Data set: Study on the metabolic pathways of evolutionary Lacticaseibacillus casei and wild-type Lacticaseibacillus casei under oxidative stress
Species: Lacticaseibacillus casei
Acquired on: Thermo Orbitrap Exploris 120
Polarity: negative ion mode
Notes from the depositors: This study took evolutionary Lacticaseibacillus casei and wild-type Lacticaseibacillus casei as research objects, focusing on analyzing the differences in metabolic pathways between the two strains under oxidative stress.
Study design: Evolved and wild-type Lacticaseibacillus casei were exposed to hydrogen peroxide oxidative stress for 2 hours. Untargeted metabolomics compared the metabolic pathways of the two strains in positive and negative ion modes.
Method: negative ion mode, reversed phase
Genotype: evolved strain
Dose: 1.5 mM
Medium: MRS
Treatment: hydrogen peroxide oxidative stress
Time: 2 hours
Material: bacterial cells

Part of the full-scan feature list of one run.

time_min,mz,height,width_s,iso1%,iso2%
0.57,668.9304,7.6e5,2,-,-
0.57,441.9860,7.1e5,3,-,-
0.57,940.8824,6.5e5,2,-,-
0.57,878.9135,6.4e5,2,-,-
0.57,391.1125,6.2e5,3,-,-
0.57,244.0318,5.6e5,3,-,-
0.57,645.9488,5.2e5,2,-,-
0.57,722.9457,5.2e5,2,-,-
0.57,784.9907,4.6e5,1,-,-
0.57,293.0870,4.5e5,2,-,-
0.57,806.8694,4.1e5,1,-,-
0.57,849.0518,3.9e5,1,-,-
0.57,588.8978,3.4e6,2,12,-
0.57,581.0294,2.1e6,3,-,-
0.57,732.9781,2.0e6,3,22,-
0.57,656.8853,1.4e6,2,-,-
0.57,872.8931,7.8e5,1,-,-
0.57,373.9986,6.8e5,3,-,-
0.57,312.0192,6.3e5,2,-,-
0.57,448.9960,6.3e5,2,-,-
0.57,724.8724,6.2e5,2,-,-
0.57,868.9518,6.0e5,2,-,-
0.57,714.8400,5.4e5,1,-,-
0.57,600.9443,4.8e5,2,-,-
0.57,840.8625,4.6e5,1,-,-
0.57,876.8212,4.6e5,2,-,-
0.57,525.9468,4.4e5,2,-,-
0.57,729.9094,4.4e5,1,-,-
0.57,862.9398,4.0e5,2,-,-
0.58,748.9520,2.9e6,2,20,14
0.58,740.8466,2.6e6,2,21,-
0.58,824.8080,2.4e6,2,26,24
0.58,908.7696,1.8e6,2,26,30
0.58,924.7433,1.8e6,2,-,-
0.58,730.8140,1.3e6,1,49,-
0.58,800.9652,1.3e6,2,-,-
0.58,884.9277,1.2e6,2,36,-
0.58,892.7951,1.1e6,2,-,-
0.58,900.9017,1.1e6,2,-,-
0.58,790.8146,1.1e6,1,-,-
0.58,764.8081,9.8e5,2,-,-
0.58,794.8662,9.5e5,2,-,-
0.58,738.8006,9.0e5,1,40,-
0.58,806.7880,8.5e5,1,82,-
0.58,786.8785,8.2e5,1,-,-
0.58,832.7951,8.1e5,1,-,-
0.58,820.8749,7.7e5,2,-,-
0.58,888.8656,7.2e5,2,-,-
0.58,760.8729,7.1e5,1,-,-
0.58,752.8880,7.1e5,2,-,-
0.58,722.8264,6.9e5,1,-,-
0.58,976.7560,6.8e5,2,-,-
0.58,968.8885,6.7e5,2,-,-
0.58,798.8004,6.7e5,2,-,-
0.58,680.8459,6.4e5,1,-,-
0.58,870.8428,6.3e5,1,-,-
0.58,577.9607,6.3e5,2,-,-
0.58,952.9149,6.3e5,2,-,-
0.58,828.8608,6.2e5,1,-,-
0.58,780.7814,6.1e5,1,-,-
0.58,926.7418,6.1e5,1,-,-
0.58,956.8535,5.9e5,2,-,-
0.58,904.8362,5.7e5,1,92,-
0.58,748.8349,5.5e5,1,-,-
0.58,327.9928,5.5e5,3,-,-
0.58,854.8675,5.2e5,1,-,-
0.58,661.9217,4.9e5,2,-,-
0.58,573.1605,4.8e5,3,-,-
0.58,852.8212,4.6e5,1,-,-
0.58,960.7827,4.0e5,1,-,-
0.58,155.0656,4.0e5,4,-,-
0.58,725.1091,4.0e5,2,-,-
0.58,938.8276,3.9e5,1,-,-
0.58,584.8061,3.2e6,2,-,-
0.58,364.8698,3.1e6,2,-,-
0.58,856.7557,2.6e6,2,27,30
0.58,696.9383,2.6e6,2,12,-
0.58,816.9397,2.3e6,2,-,-
0.58,764.9262,2.3e6,2,-,-
0.58,872.7303,1.7e6,1,-,-
0.58,832.9140,1.7e6,2,26,28
0.58,804.7425,1.5e6,1,-,-
0.58,736.7553,1.3e6,2,-,-
0.58,940.7175,1.2e6,1,-,-
0.58,916.8754,1.0e6,1,-,-
0.58,586.8044,9.1e5,2,-,-
0.58,992.7323,9.0e5,1,-,-
0.58,780.8997,8.8e5,2,-,-
0.58,768.8613,8.1e5,1,-,-
0.58,696.8201,8.0e5,1,-,-
0.58,810.8401,7.1e5,1,-,-
0.58,600.7802,6.5e5,1,-,-
0.58,888.7037,6.1e5,1,-,-
0.58,806.7402,6.1e5,1,-,-
0.58,518.8176,6.0e5,2,-,-
0.58,802.8536,6.0e5,1,45,-
0.58,521.1468,5.9e5,3,-,-
0.58,589.1346,5.8e5,3,-,-
0.58,630.9495,5.7e5,1,-,-
0.58,712.7945,5.7e5,1,-,-
